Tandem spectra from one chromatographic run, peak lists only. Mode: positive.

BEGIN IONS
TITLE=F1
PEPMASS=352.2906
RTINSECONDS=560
95.086 3
125.000 5
184.072 100
184.111 4
185.074 10
194.187 3
224.178 4
236.236 5
256.261 3
264.266 53
265.269 19
266.272 8
336.333 4
END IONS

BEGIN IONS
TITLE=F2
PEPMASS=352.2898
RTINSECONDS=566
109.100 4
125.001 9
151.147 4
166.061 4
184.072 100
185.076 11
256.265 5
257.268 3
264.267 77
265.267 10
287.181 4
314.189 6
END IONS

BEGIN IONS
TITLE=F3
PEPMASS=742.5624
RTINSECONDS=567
124.087 28
125.082 16
144.112 9
157.124 9
184.073 100
185.076 8
319.263 8
332.900 10
337.098 10
377.232 9
389.340 9
405.372 8
418.297 9
522.618 8
601.517 10
602.529 11
603.536 30
604.523 21
604.894 8
605.549 64
606.543 18
666.472 12
682.439 8
682.488 9
683.507 13
721.593 8
726.562 19
742.567 38
END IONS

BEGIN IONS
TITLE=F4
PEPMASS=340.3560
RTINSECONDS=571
60.064 5
88.079 10
100.080 10
101.085 6
110.103 6
123.038 5
124.996 7
127.113 7
135.120 9
166.056 7
170.147 6
170.188 7
172.167 5
184.072 17
213.115 6
226.099 6
243.085 7
264.266 5
268.294 5
271.174 6
280.121 7
284.295 28
285.291 7
296.322 6
299.145 8
338.315 5
338.345 7
340.356 100
END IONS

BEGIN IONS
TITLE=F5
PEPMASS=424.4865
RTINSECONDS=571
97.065 7
98.096 7
114.094 9
125.062 9
127.111 7
141.093 7
147.009 11
163.144 7
167.095 9
184.074 9
187.146 8
189.044 7
200.230 9
211.077 7
214.250 9
215.171 8
222.120 6
266.276 6
280.298 7
283.117 12
310.224 7
344.190 9
355.209 7
357.227 7
378.419 7
405.380 7
410.471 6
424.486 100
END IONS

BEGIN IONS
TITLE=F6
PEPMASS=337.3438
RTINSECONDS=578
107.061 90
109.099 57
111.119 74
123.091 43
134.123 55
139.107 46
170.152 54
183.079 52
184.072 59
186.185 38
214.213 65
219.114 67
237.088 39
238.210 67
249.230 91
257.080 73
270.313 100
279.121 80
279.147 39
289.210 56
296.155 73
297.155 39
298.321 90
302.282 51
321.095 66
END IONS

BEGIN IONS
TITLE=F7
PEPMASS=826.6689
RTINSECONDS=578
135.103 4
166.064 4
184.072 100
185.073 11
198.048 4
208.976 4
215.171 4
219.179 4
225.095 4
225.883 4
313.201 5
328.158 4
438.500 7
442.294 4
442.415 4
468.555 4
484.287 4
485.365 4
491.375 7
492.369 4
510.546 4
531.371 4
535.255 4
553.529 5
600.532 6
628.530 4
647.514 5
765.469 4
END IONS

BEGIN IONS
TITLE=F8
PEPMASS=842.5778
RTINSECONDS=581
139.149 8
184.073 100
186.117 8
203.138 8
209.218 7
231.157 8
235.243 7
252.271 9
256.303 7
264.264 17
286.321 7
337.285 7
339.303 7
361.380 7
438.511 7
488.497 7
504.353 7
525.468 8
538.586 8
543.413 7
580.547 8
642.703 7
655.552 8
661.623 8
782.626 7
783.541 7
786.592 15
840.664 10
END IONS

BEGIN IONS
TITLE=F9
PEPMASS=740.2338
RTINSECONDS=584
124.119 6
162.959 7
165.084 6
184.072 100
185.074 22
186.076 20
215.180 6
223.102 6
319.224 6
510.591 6
537.534 8
557.450 7
574.357 6
597.465 6
601.524 11
602.522 11
653.248 6
681.497 6
682.454 6
682.488 10
683.491 15
684.458 8
699.211 37
699.285 7
700.209 25
701.211 32
702.208 12
736.574 6
END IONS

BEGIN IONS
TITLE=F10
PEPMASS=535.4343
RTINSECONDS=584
104.111 21
109.102 25
126.057 23
151.099 18
161.028 18
228.235 25
235.289 19
254.282 15
264.304 16
267.088 17
282.313 100
282.344 23
283.309 25
285.282 15
286.309 44
310.340 16
331.295 16
413.376 18
435.265 19
462.422 19
475.414 49
492.551 42
497.279 16
520.580 50
521.597 15
532.444 16
533.219 23
533.711 25
END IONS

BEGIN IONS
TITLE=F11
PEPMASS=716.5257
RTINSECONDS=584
95.085 3
118.086 4
125.004 5
175.146 3
176.084 3
179.061 4
184.072 100
185.076 8
300.285 3
318.294 3
409.211 3
415.354 4
438.502 3
502.907 3
524.351 4
538.519 12
539.527 3
556.529 14
575.502 9
576.505 7
577.513 7
581.299 3
END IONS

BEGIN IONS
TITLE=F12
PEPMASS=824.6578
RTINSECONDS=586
127.075 5
164.006 6
184.074 100
185.073 7
194.955 5
249.249 5
286.310 4
360.334 5
391.316 6
405.328 5
406.289 5
437.325 4
439.516 4
442.294 4
466.896 4
485.352 7
491.372 14
492.378 6
510.551 4
528.356 5
600.517 4
621.354 4
683.592 4
687.626 5
761.616 5
768.601 5
809.743 5
822.660 5
END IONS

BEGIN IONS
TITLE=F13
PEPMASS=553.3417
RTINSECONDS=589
133.092 12
175.143 12
197.185 11
201.089 12
229.119 12
256.258 23
282.322 13
284.291 15
286.306 12
291.151 13
293.281 12
309.207 14
312.329 11
319.349 13
441.217 27
442.220 20
451.548 13
493.020 15
497.278 100
498.282 41
499.294 27
506.333 14
511.423 13
529.353 11
545.876 13
550.422 15
550.627 23
551.629 35
END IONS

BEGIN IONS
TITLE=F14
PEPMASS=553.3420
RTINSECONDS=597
124.085 17
175.149 11
196.106 9
237.116 9
251.104 9
270.327 13
273.145 9
282.277 11
286.300 9
296.340 9
330.315 11
365.182 12
379.421 9
381.131 13
396.429 11
441.214 20
473.418 10
490.403 10
497.276 100
498.180 11
498.284 49
499.284 13
507.264 10
511.562 9
517.243 13
550.632 32
551.405 10
551.634 20
END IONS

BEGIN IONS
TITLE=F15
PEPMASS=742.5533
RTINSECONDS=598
111.080 9
111.122 10
146.001 9
146.983 12
164.007 25
184.073 100
214.123 8
263.253 11
289.295 9
305.693 8
307.284 9
389.226 9
465.729 10
484.359 11
559.494 10
561.488 10
601.522 31
602.515 18
603.534 14
605.548 56
606.560 20
683.500 25
699.212 8
700.217 12
701.213 13
703.462 19
738.543 20
739.560 21
END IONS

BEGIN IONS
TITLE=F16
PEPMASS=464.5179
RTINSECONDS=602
105.073 8
119.079 8
157.092 9
208.078 10
217.080 10
221.152 10
242.282 16
243.281 9
244.196 9
266.286 7
269.142 9
275.093 10
291.198 8
294.249 8
349.146 10
374.227 8
375.361 10
376.326 9
376.360 8
389.379 9
407.195 8
417.313 8
421.364 9
423.198 9
445.259 11
462.396 8
462.502 13
464.516 100
END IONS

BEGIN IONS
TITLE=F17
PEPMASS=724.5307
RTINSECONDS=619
131.086 14
164.006 31
184.072 100
185.131 23
203.180 16
266.290 13
269.225 15
270.220 14
285.210 13
348.226 15
361.274 95
362.276 21
363.282 27
364.263 21
403.302 13
542.486 27
559.513 14
583.524 22
583.614 13
605.577 14
628.534 19
666.488 25
667.487 16
683.245 20
685.431 16
721.475 16
722.558 21
722.661 49
END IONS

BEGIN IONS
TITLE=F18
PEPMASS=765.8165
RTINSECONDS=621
108.055 9
142.105 7
144.113 9
146.983 26
160.039 7
164.008 23
170.093 8
184.072 69
185.075 21
187.090 7
198.861 8
258.286 9
279.274 7
300.819 8
310.835 8
313.057 8
341.207 9
441.234 8
460.348 9
466.531 12
480.514 100
481.516 46
482.517 13
624.506 9
697.523 8
708.507 7
721.504 10
725.503 8
END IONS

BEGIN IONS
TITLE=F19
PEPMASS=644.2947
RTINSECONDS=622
124.084 13
147.118 11
157.106 11
159.085 17
165.117 15
166.097 37
187.150 10
193.041 15
206.079 10
213.166 14
214.167 10
215.140 40
217.148 14
223.051 29
244.176 12
261.040 10
262.258 10
271.204 13
272.207 36
279.113 100
280.116 39
281.124 11
313.194 10
335.178 32
397.057 17
473.086 12
641.283 29
644.297 25
END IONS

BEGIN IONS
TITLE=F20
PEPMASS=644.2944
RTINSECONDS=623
138.105 8
159.080 17
165.115 10
166.096 36
186.125 9
193.039 11
214.164 8
215.142 12
222.082 8
223.052 16
243.181 10
271.204 29
272.208 15
279.114 83
280.118 31
282.272 11
335.176 100
336.182 69
337.180 14
453.137 11
456.334 9
640.667 8
641.279 64
641.519 8
641.591 8
642.274 41
642.567 9
644.292 41
END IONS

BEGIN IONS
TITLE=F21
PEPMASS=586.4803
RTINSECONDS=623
110.060 16
121.102 16
124.090 14
155.100 17
159.968 12
166.051 13
180.092 18
211.103 12
250.172 12
271.210 14
286.321 20
307.228 16
317.210 12
323.326 18
346.167 15
353.155 12
380.375 12
382.075 13
396.389 14
460.437 13
463.342 12
480.507 18
481.397 15
484.446 17
529.429 12
566.570 12
584.624 14
586.481 100
END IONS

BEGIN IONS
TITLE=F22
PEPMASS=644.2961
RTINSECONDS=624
121.103 14
123.115 14
149.024 13
166.096 35
193.034 13
215.141 37
216.145 15
223.051 44
243.171 20
264.268 17
271.203 61
272.206 13
273.213 15
279.113 100
280.118 49
281.128 21
283.264 13
335.176 56
336.175 20
398.046 15
453.121 19
466.535 15
473.083 15
529.234 14
641.277 21
642.267 21
642.605 17
644.299 23
END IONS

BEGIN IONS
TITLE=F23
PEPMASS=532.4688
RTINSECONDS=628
109.067 11
124.085 9
145.102 9
162.046 12
165.095 11
191.102 12
193.155 11
202.080 9
209.077 10
245.142 10
256.264 10
258.081 13
262.249 16
347.329 9
349.336 10
365.127 11
421.144 9
470.252 11
485.459 15
486.364 9
486.438 9
489.389 9
522.500 11
526.019 9
529.408 15
529.469 9
530.532 9
532.470 100
END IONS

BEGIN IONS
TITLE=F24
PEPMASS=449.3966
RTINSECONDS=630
113.060 77
124.085 56
124.119 64
135.117 67
166.074 81
170.193 58
216.922 74
242.921 51
248.132 86
249.070 67
263.155 64
290.127 78
313.215 68
321.341 52
339.134 52
381.220 58
401.343 57
403.241 76
405.216 67
406.794 64
425.213 58
430.369 51
432.421 64
434.444 72
438.003 55
447.203 100
447.291 69
449.392 58
END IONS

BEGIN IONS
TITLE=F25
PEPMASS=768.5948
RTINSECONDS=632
115.085 11
132.105 13
164.011 18
166.097 10
184.072 18
221.134 9
320.276 10
386.403 10
457.396 9
460.517 12
466.525 24
467.532 14
480.511 100
481.514 44
482.519 10
485.045 9
488.541 9
514.447 9
538.576 10
558.582 11
561.607 9
573.484 10
629.531 17
673.528 10
725.552 11
729.483 11
740.506 10
768.588 28
END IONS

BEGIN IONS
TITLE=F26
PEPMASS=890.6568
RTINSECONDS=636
117.088 8
150.052 11
184.121 9
264.101 9
264.265 37
265.268 17
281.094 8
283.023 11
283.117 9
301.181 7
424.193 10
441.367 7
466.543 14
530.533 22
531.531 8
548.539 100
549.547 62
550.550 7
552.678 8
553.076 7
567.554 8
656.484 8
697.445 8
710.587 12
870.808 10
873.538 9
885.612 8
887.713 7
END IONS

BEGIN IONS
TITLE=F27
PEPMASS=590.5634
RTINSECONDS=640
130.095 12
155.102 12
198.860 11
207.061 12
223.134 17
248.978 14
263.129 12
283.284 12
308.291 18
319.263 11
327.236 12
341.044 13
403.264 12
448.241 13
471.459 13
517.395 14
529.424 25
529.463 15
530.423 14
530.564 12
531.424 20
532.456 12
548.614 13
577.847 16
588.479 12
588.548 42
588.581 12
590.564 100
END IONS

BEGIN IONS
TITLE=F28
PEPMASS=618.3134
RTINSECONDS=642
156.115 8
165.097 9
259.236 8
262.254 9
264.267 14
289.112 9
303.161 8
307.238 7
308.293 12
315.057 29
318.065 8
333.066 64
334.064 29
335.065 20
336.078 9
355.355 10
509.438 9
521.223 100
522.228 34
523.220 44
524.230 12
560.548 8
565.274 9
573.390 8
577.280 19
580.297 11
614.564 8
616.575 15
END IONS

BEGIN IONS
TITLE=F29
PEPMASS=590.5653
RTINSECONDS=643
107.961 12
132.107 15
167.108 12
195.033 15
236.238 13
249.176 12
264.256 12
282.315 11
284.296 12
300.919 15
301.026 12
308.292 33
310.302 20
310.333 13
349.243 14
392.201 13
401.228 15
417.371 12
466.526 17
468.529 12
470.429 13
530.431 15
531.479 21
532.478 18
587.548 17
588.469 19
588.560 27
590.565 100
END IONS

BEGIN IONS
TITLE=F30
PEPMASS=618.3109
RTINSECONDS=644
207.207 7
224.180 12
226.948 7
262.254 8
266.289 7
284.292 7
289.108 8
297.219 8
315.054 24
322.307 7
333.068 64
334.069 11
335.067 18
335.115 7
337.360 10
353.356 11
361.390 7
521.222 100
521.282 9
522.223 35
522.340 10
523.224 38
524.229 17
577.274 7
578.306 10
579.282 14
615.575 9
616.569 21
END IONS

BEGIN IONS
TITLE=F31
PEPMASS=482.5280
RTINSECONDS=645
131.083 9
149.138 9
153.089 11
157.094 8
160.116 11
165.125 7
165.168 11
197.145 9
207.169 8
218.173 8
240.276 7
253.041 10
254.279 18
255.285 8
256.266 16
257.258 7
270.310 7
284.288 8
286.330 11
295.156 10
313.302 8
361.383 8
367.328 11
424.450 8
464.511 8
480.513 92
480.546 100
482.527 47
END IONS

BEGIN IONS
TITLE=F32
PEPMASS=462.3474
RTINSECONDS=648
91.060 13
109.094 14
119.090 18
121.101 18
133.100 18
145.097 16
180.145 15
194.200 19
201.160 24
209.091 20
214.251 23
217.156 20
229.188 19
235.051 19
237.064 14
242.285 14
249.258 16
261.214 16
271.158 15
282.318 14
293.118 16
333.226 18
341.202 18
347.183 15
415.383 16
448.478 15
460.381 19
462.349 100
END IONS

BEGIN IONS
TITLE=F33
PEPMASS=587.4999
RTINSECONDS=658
111.117 13
125.131 8
139.116 8
204.137 9
253.143 8
264.269 8
269.064 8
305.317 8
325.148 7
326.166 8
327.226 9
361.270 8
399.331 10
401.049 10
469.404 8
527.476 27
529.469 9
530.466 10
531.472 24
543.506 10
568.559 7
584.443 8
584.626 8
585.126 7
585.454 29
585.535 10
585.636 8
587.500 100
END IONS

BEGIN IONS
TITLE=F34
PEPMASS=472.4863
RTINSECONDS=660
116.070 10
141.121 9
147.120 8
149.082 9
151.113 7
164.923 10
172.115 8
205.138 9
208.884 6
217.077 7
221.120 7
235.103 7
255.148 6
258.279 7
269.073 9
285.278 9
298.310 8
301.146 6
327.154 7
340.309 6
343.232 6
425.294 8
429.321 6
436.452 6
455.357 7
469.545 29
470.386 10
472.486 100
END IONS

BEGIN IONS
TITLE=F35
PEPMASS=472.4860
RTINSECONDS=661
111.090 8
125.128 7
133.098 7
159.129 7
166.100 8
172.112 7
207.210 9
237.143 9
241.152 8
287.158 8
287.182 8
291.110 7
298.303 11
300.991 8
328.068 6
340.316 8
355.999 7
363.318 6
387.310 7
429.375 8
469.374 9
469.412 8
469.542 16
470.311 15
470.385 13
470.449 10
470.554 11
472.486 100
END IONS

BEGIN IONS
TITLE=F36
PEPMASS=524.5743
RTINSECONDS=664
112.119 8
138.121 6
175.000 6
211.111 8
227.125 8
240.267 6
242.197 7
242.283 9
254.282 13
255.291 8
258.278 10
268.294 20
270.304 10
271.318 6
272.291 6
284.285 9
363.199 6
464.515 12
478.517 9
482.535 7
483.532 8
497.359 6
508.598 6
518.767 7
522.314 6
522.522 16
522.595 100
524.573 73
END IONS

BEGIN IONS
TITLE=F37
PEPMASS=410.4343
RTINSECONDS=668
98.098 23
109.100 15
111.084 9
139.121 16
140.145 9
156.139 10
158.152 47
159.167 10
177.127 9
179.173 10
184.081 15
185.058 12
186.186 14
189.008 9
209.074 8
215.253 9
223.088 11
235.091 10
273.148 12
282.322 13
284.195 10
295.153 9
312.328 15
313.324 9
343.214 10
393.432 13
408.424 12
410.434 100
END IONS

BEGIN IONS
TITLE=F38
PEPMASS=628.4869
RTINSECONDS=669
109.078 8
123.058 6
124.090 9
154.168 7
162.048 7
205.109 7
205.195 7
208.979 6
219.161 7
239.227 7
263.162 6
310.309 10
311.147 7
317.178 7
319.143 6
320.255 6
333.150 8
333.308 7
355.291 8
356.022 6
383.311 9
391.327 7
429.437 7
560.503 100
561.504 50
610.559 8
613.461 8
613.599 7
END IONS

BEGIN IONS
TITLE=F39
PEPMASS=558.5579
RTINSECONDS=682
124.090 22
167.116 13
173.076 11
179.127 15
207.124 16
208.890 12
237.150 20
245.076 14
258.289 14
259.284 11
280.148 15
294.935 26
300.288 10
306.281 11
308.246 18
311.304 19
325.137 14
328.990 10
349.310 13
365.210 16
379.200 15
433.364 16
491.397 13
532.513 15
543.524 12
555.471 14
555.584 11
558.557 100
END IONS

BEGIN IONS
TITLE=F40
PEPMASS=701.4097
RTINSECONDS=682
151.108 8
161.111 8
162.092 10
183.221 8
184.073 39
185.072 10
189.052 9
258.286 9
277.251 10
283.257 8
337.269 22
338.272 11
364.262 14
381.235 8
383.070 8
385.080 9
446.287 8
447.212 8
447.367 8
482.518 8
552.631 9
593.217 8
641.474 8
670.900 9
693.192 9
698.565 11
698.629 17
701.409 100
END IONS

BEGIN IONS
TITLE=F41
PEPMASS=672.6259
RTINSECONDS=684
97.065 11
104.109 11
133.085 25
134.015 11
144.925 12
167.080 12
184.072 80
190.133 13
207.027 11
226.946 17
264.263 11
276.877 13
292.302 12
310.316 13
311.261 15
392.256 15
505.327 15
515.526 14
537.567 12
538.604 12
540.317 11
586.516 13
597.525 11
613.525 13
613.587 16
615.447 10
670.812 13
672.622 100
END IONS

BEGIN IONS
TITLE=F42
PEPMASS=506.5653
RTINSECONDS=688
124.092 18
137.133 19
154.158 18
165.125 19
169.044 17
212.140 17
254.280 17
256.267 34
265.171 15
277.101 20
284.297 32
286.315 16
349.038 19
355.819 18
371.168 18
373.235 15
435.306 16
441.307 17
449.324 21
462.259 14
489.116 19
490.532 18
492.550 34
504.330 19
504.414 28
504.464 16
504.512 21
506.561 100
END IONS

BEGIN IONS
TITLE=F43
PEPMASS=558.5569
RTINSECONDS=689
111.092 6
124.087 7
134.093 10
165.158 7
204.079 6
216.919 9
218.088 7
218.135 7
253.186 6
271.275 6
272.189 7
275.202 7
277.108 7
304.262 7
317.177 7
321.287 8
336.077 6
353.195 6
357.168 6
379.258 6
414.459 6
515.412 7
516.514 6
520.588 7
554.688 7
555.581 6
556.290 8
558.556 100
END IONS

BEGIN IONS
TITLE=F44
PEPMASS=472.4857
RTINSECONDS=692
123.080 14
125.095 15
132.098 12
173.126 12
193.160 13
228.130 10
232.986 12
286.303 9
311.247 10
341.176 15
344.190 11
346.314 10
354.332 12
357.238 12
371.267 9
375.212 14
395.360 13
399.175 11
417.281 13
427.350 12
429.288 15
446.488 9
452.473 10
469.368 12
469.542 12
470.230 12
470.315 12
472.488 100
END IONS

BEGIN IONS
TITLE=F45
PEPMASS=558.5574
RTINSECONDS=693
124.087 7
125.068 7
133.085 8
135.078 7
158.958 7
163.004 8
177.161 8
179.103 6
194.012 8
195.118 6
216.924 6
226.953 9
235.123 6
237.107 6
242.246 6
286.317 7
293.165 9
300.984 8
322.353 6
347.191 9
435.082 6
461.358 6
495.578 8
516.509 12
517.512 6
555.433 6
556.582 11
558.555 100
END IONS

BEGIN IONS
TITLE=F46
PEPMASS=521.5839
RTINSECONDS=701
112.092 13
200.858 14
205.021 15
225.108 13
254.245 16
256.261 13
268.293 22
268.312 16
270.277 16
272.302 19
281.284 15
282.306 24
283.271 13
286.312 47
321.281 15
363.173 16
375.289 14
443.424 14
477.336 20
482.528 19
483.535 14
487.874 18
494.533 14
506.563 21
518.563 25
519.435 18
519.565 43
521.584 100
END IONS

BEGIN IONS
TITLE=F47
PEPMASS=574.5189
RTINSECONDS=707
125.068 19
247.200 13
255.155 15
263.191 12
265.107 17
282.135 15
295.014 13
303.151 16
310.130 13
313.300 13
404.416 12
407.212 16
407.372 15
483.406 14
501.465 13
517.456 17
527.480 13
533.519 15
534.180 14
536.576 15
537.636 13
554.119 12
571.564 12
571.630 15
572.472 12
572.523 22
572.588 16
574.517 100
END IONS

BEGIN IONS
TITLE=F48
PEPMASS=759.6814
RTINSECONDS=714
74.919 7
137.107 9
146.977 8
147.989 8
167.093 6
184.074 100
214.161 8
216.933 6
222.040 7
227.197 6
291.208 7
296.230 10
375.054 6
391.311 6
413.295 6
421.417 7
437.233 7
438.206 8
438.298 6
479.344 6
494.560 19
545.569 7
672.610 6
689.580 6
698.488 9
702.623 11
757.632 16
759.674 26
END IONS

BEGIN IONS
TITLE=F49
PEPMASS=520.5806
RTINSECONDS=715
99.106 11
113.132 9
134.999 18
184.983 11
205.123 9
221.137 9
246.107 12
249.104 9
254.282 10
266.288 10
269.305 9
272.323 9
279.154 10
280.278 9
282.285 13
286.303 10
294.321 9
379.409 11
383.147 11
431.297 11
451.320 10
504.509 10
505.523 9
506.559 11
517.392 9
517.535 9
518.560 40
520.581 100
END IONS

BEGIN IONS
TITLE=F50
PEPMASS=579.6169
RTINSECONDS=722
151.094 14
179.066 12
207.130 11
226.036 12
226.960 11
239.239 15
254.287 13
255.288 16
270.316 12
279.087 12
282.315 41
284.302 12
287.313 11
296.332 29
297.305 13
298.315 15
307.151 12
381.204 15
433.144 12
483.291 13
492.554 11
501.255 10
517.419 11
520.581 100
521.581 57
522.500 12
538.583 18
577.566 13
END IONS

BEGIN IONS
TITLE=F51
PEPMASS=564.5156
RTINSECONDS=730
109.104 16
121.064 13
149.026 12
183.208 12
197.112 12
197.936 14
254.277 12
259.911 11
266.289 11
275.113 14
280.294 24
282.315 51
283.013 12
283.320 19
284.297 19
285.000 17
297.339 13
337.105 13
359.096 12
506.566 20
515.404 12
520.579 69
521.580 15
522.600 14
548.567 29
562.519 19
562.577 12
564.518 100
END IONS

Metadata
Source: Homo sapiens
Instrument: maXis
Treatment: uncultured sputum
Material: cystic fibrosis sputum
Clinical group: cystic fibrosis
Study: WinCF pH Experiment Dec 2015
Repository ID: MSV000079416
